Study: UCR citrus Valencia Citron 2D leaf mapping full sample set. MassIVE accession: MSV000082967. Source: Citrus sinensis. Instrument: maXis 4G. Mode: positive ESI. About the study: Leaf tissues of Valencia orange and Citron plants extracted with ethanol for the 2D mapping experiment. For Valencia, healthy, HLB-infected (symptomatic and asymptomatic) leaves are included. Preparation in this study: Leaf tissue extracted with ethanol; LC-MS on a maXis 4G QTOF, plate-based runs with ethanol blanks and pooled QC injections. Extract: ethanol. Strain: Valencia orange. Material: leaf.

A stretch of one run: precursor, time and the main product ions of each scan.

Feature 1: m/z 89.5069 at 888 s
77.9985 21
86.0059 9
87.0035 100

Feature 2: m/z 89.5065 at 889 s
77.9986 21
82.9940 5
86.0090 10
87.0042 100

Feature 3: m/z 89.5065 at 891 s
77.9993 16
86.0070 8
87.0037 100

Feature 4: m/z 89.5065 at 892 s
77.9980 22
82.9955 4
86.0063 16
87.0038 100

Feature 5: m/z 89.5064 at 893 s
77.9980 8
86.0053 4
87.0031 100

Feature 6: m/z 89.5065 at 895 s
77.9982 19
86.0057 4
87.0036 100

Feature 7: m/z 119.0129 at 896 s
87.9247 44
96.0102 50
97.9872 52
98.0183 55
107.0596 47
108.0140 100
112.9774 50
113.9640 58
117.0143 61
119.0110 47

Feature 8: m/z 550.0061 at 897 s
74.9358 7
115.9579 20
133.9693 11
155.9802 6
449.7660 6
477.3326 7
503.6078 6
526.9945 100
527.4822 10
536.9965 7

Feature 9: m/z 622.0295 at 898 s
142.9475 11
226.0039 11
241.9638 11
243.9381 24
254.9307 22
285.9527 11
287.9503 12
331.9521 11
367.7750 11
622.0375 100

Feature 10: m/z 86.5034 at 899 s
74.9338 7
77.9989 100
86.5031 14

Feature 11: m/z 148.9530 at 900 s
89.9392 6
105.9513 7
116.9714 5
121.9634 12
123.9637 100
130.9665 9
133.9604 29
134.9622 10
140.9552 10
146.9807 18
